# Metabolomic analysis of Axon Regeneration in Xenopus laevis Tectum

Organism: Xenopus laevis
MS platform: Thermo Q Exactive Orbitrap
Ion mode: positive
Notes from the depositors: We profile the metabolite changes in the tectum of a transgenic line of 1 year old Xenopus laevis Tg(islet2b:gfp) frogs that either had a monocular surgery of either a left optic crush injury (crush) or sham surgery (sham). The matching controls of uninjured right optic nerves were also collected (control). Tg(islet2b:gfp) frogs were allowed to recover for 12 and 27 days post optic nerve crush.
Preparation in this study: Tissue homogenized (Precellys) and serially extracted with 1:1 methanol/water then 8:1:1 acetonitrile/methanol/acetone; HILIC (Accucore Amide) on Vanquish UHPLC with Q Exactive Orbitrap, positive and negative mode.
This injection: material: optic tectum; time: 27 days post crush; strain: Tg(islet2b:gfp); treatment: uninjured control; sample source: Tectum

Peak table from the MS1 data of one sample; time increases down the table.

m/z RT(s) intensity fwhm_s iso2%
597.338 892 1.0e6 4 -
196.206 892 1.0e6 4 -
318.278 892 9.9e5 4 27
116.107 892 9.9e5 4 -
155.144 892 9.9e5 4 -
277.113 892 9.4e5 4 -
126.128 892 9.4e5 4 -
270.278 892 9.3e5 4 -
280.299 892 9.2e5 4 -
193.133 892 9.0e5 4 -
331.208 892 8.7e5 4 -
314.304 892 8.4e5 4 -
641.364 892 8.3e5 4 -
553.312 892 8.0e5 4 -
141.102 892 7.8e5 4 -
118.086 892 7.7e5 4 -
119.118 892 7.5e5 4 -
318.291 892 7.4e5 4 53
172.169 892 7.2e5 4 -
532.383 892 7.1e5 4 -
576.409 892 7.1e5 4 -
146.980 892 7.0e5 4 -
321.130 892 6.9e5 4 -
302.283 892 6.7e5 4 -
493.312 892 6.6e5 4 -
330.314 892 6.5e5 4 -
349.182 892 6.4e5 3 -
114.128 892 6.4e5 4 -
182.190 892 6.2e5 4 -
365.156 892 6.1e5 4 -
127.123 892 6.1e5 4 -
186.185 892 6.1e5 4 -
509.286 892 5.9e5 4 -
233.078 892 5.7e5 4 -
97.076 892 5.6e5 4 -
254.283 892 5.6e5 4 -
100.112 892 5.6e5 4 -
226.951 892 5.6e5 4 -
537.338 892 5.5e5 4 -
144.138 892 5.5e5 4 -
620.435 892 5.5e5 4 -
277.104 892 5.5e5 4 -
200.200 892 5.5e5 4 -
409.182 892 5.5e5 4 -
449.286 892 5.4e5 3 -
228.268 892 5.3e5 4 -
488.357 892 5.3e5 4 -
240.180 892 5.2e5 4 -
228.232 892 5.2e5 4 -
348.325 892 5.0e5 4 -
294.278 892 5.0e5 4 -
685.391 892 4.9e5 4 -
664.461 892 4.9e5 4 -
393.208 892 4.8e5 4 -
581.364 892 4.6e5 4 -
371.091 892 4.6e5 4 -
308.242 892 4.6e5 4 -
242.247 892 4.5e5 4 -
391.192 892 4.5e5 4 -
214.216 892 4.4e5 4 -
425.286 892 4.4e5 4 -
388.253 892 4.1e5 4 -
453.208 892 4.1e5 4 -
272.294 892 4.1e5 4 -
173.078 892 4.0e5 4 -
296.242 892 4.0e5 4 -
116.143 892 4.0e5 4 -
310.273 892 3.8e5 4 -
389.177 892 3.7e5 4 -
222.169 892 3.7e5 4 -
168.157 892 3.7e5 4 -
122.096 892 3.7e5 4 -
251.185 892 3.7e5 4 -
344.227 892 3.6e5 4 -
708.488 892 3.5e5 4 -
117.102 892 3.5e5 4 -
212.149 892 3.5e5 4 -
465.260 892 3.4e5 4 -
250.201 892 3.4e5 4 -
729.417 892 3.4e5 4 -
405.260 892 3.3e5 4 -
368.424 892 3.3e5 4 -
169.133 892 3.3e5 4 -
374.341 892 3.2e5 4 -
625.390 892 3.2e5 5 -
233.201 892 3.2e5 5 -
316.320 892 3.2e5 4 -
387.086 892 3.1e5 4 -
437.234 892 3.1e5 4 -
150.127 892 3.1e5 4 -
268.263 892 3.1e5 5 -
169.169 892 3.1e5 5 -
336.273 892 3.0e5 4 -
270.315 892 3.0e5 4 -
773.443 892 3.0e5 5 -
128.143 892 3.0e5 5 -
271.151 892 2.9e5 4 -
182.128 892 2.9e5 4 -
289.140 892 2.8e5 4 -
326.377 892 2.8e5 4 -
130.122 892 2.8e5 4 -
495.089 892 2.6e5 5 -
195.122 892 2.6e5 4 -
444.330 892 2.6e5 4 -
432.279 892 2.6e5 5 -
160.133 892 2.6e5 4 -
344.294 892 2.5e5 4 -
342.101 892 2.5e5 4 -
155.154 892 2.5e5 5 -
156.042 892 2.5e5 4 -
193.181 892 2.5e5 4 -
168.113 892 2.4e5 4 -
136.112 892 2.4e5 4 -
120.081 892 2.4e5 4 -
328.320 892 2.4e5 6 -
497.234 892 2.4e5 4 -
375.161 892 2.3e5 6 -
183.149 892 2.3e5 4 -
140.068 892 2.3e5 4 -
268.211 892 2.3e5 4 -
669.416 892 2.3e5 5 -
278.066 892 2.3e5 4 -
242.925 892 2.2e5 5 -
129.102 892 2.2e5 4 -
178.122 892 2.2e5 4 -
129.138 892 2.2e5 4 -
228.195 892 2.2e5 4 -
713.443 892 2.1e5 7 -
479.094 892 2.1e5 6 -
196.144 892 2.1e5 4 -
294.938 892 2.0e5 4 -
242.283 892 2.0e5 5 -
328.232 892 2.0e5 5 -
91.054 892 2.0e5 7 -
169.160 892 2.0e5 5 -
174.148 892 2.0e5 4 -
405.052 892 2.0e5 6 -
109.076 892 1.9e5 4 -
227.125 892 1.9e5 4 -
301.074 892 1.9e5 5 -
259.115 892 1.9e5 8 -
342.336 892 1.9e5 6 -
188.164 892 1.9e5 5 -
165.138 892 1.8e5 4 -
162.127 892 1.8e5 8 -
329.171 892 1.8e5 7 -
152.107 892 1.8e5 5 -
242.211 892 1.8e5 4 -
341.265 892 1.8e5 7 -
108.081 892 1.8e5 4 -
315.177 892 1.8e5 5 -
200.164 892 1.8e5 5 -
142.159 892 1.8e5 7 -
388.393 892 1.7e5 4 -
303.141 892 1.7e5 7 -
81.045 892 1.7e5 4 -
214.180 892 1.7e5 6 -
123.079 892 1.7e5 4 -
108.058 892 1.7e5 4 -
389.250 892 1.7e5 5 -
301.284 892 1.6e5 5 -
511.084 892 1.6e5 7 -
115.123 892 1.6e5 4 -
245.099 892 1.6e5 7 -
123.092 892 1.6e5 5 -
259.151 892 1.6e5 6 -
587.273 892 1.6e5 4 -
631.300 892 1.6e5 5 -
157.170 892 1.6e5 4 -
197.164 892 1.6e5 9 -
476.305 892 1.6e5 7 -
158.964 892 1.5e5 5 -
155.118 892 1.5e5 9 -
143.118 892 1.5e5 5 -
226.011 892 1.5e5 4 -
481.261 892 1.5e5 7 -
278.232 892 1.5e5 4 -
205.191 892 1.5e5 4 -
541.261 892 1.4e5 4 -
380.213 892 1.4e5 3 -
358.346 892 1.4e5 4 -
114.104 892 1.4e5 4 -
156.174 892 1.4e5 7 -
543.247 892 1.4e5 7 -
271.130 892 1.4e5 5 -
212.200 892 1.4e5 8 -
184.169 892 1.4e5 9 -
286.310 892 1.4e5 5 -
231.120 892 1.4e5 4 -
138.068 892 1.4e5 6 -
285.289 892 1.4e5 7 -
752.514 892 1.4e5 4 -
472.362 892 1.4e5 7 -
796.540 892 1.4e5 5 -
181.133 892 1.3e5 5 -
326.268 892 1.3e5 5 -
176.139 892 1.3e5 4 -
520.332 892 1.3e5 7 -
95.061 892 1.3e5 4 -
362.925 892 1.3e5 4 -
181.169 892 1.3e5 6 -
264.195 892 1.3e5 6 -
286.273 892 1.3e5 7 -
316.263 892 1.3e5 7 -
220.206 892 1.3e5 5 -
355.281 892 1.2e5 6 -
87.092 892 1.2e5 4 -
233.174 892 1.2e5 6 -
174.185 892 1.2e5 4 -
239.148 892 1.2e5 5 -
291.216 892 1.2e5 8 -
400.305 892 1.2e5 4 -
171.149 892 1.2e5 5 -
186.148 892 1.2e5 9 -
525.287 892 1.2e5 8 -
278.283 892 1.1e5 9 -
362.304 892 1.1e5 6 -
124.076 892 1.1e5 6 -
216.195 892 1.1e5 7 -
106.086 892 1.1e5 4 -
220.169 892 1.1e5 6 -
121.974 892 1.1e5 5 -
81.988 892 1.1e5 4 -
94.065 892 1.1e5 4 -
329.192 892 1.1e5 7 -
439.221 892 1.1e5 8 -
133.076 892 1.1e5 6 -
366.291 892 1.1e5 7 -
329.315 892 1.1e5 7 -
299.182 892 1.0e5 4 -
226.216 892 1.0e5 6 -
198.185 892 1.0e5 7 -
317.048 892 1.0e5 5 -
817.468 892 1.0e5 6 -
328.284 892 9.8e4 5 -
429.318 892 9.7e4 7 -
210.133 892 9.7e4 3 -
272.258 892 9.5e4 6 -
244.226 892 9.5e4 4 -
166.107 892 9.4e4 4 -
327.250 892 9.4e4 6 -
441.260 892 9.4e4 5 -
262.216 892 9.4e4 8 -
326.253 892 9.3e4 7 -
736.540 892 9.2e4 8 -
124.087 892 9.0e4 7 -
71.082 892 8.9e4 9 -
234.185 892 8.8e4 8 -
231.099 892 8.8e4 5 -
257.135 892 8.7e4 6 -
272.185 892 8.7e4 7 -
483.247 892 8.7e4 7 -
338.260 892 8.5e4 6 -
75.100 897 1.0e6 3 -
100.112 897 8.2e5 4 -
95.061 897 4.7e5 3 -
87.100 897 4.2e5 3 -
81.045 897 4.0e5 3 -
106.046 897 3.3e5 3 -
94.065 897 2.0e5 4 -
106.086 897 2.0e5 4 -
101.108 897 2.0e5 3 -
90.092 897 1.2e5 3 -
87.092 898 6.1e5 3 -
115.123 898 2.2e5 4 -
121.016 898 2.2e5 4 -
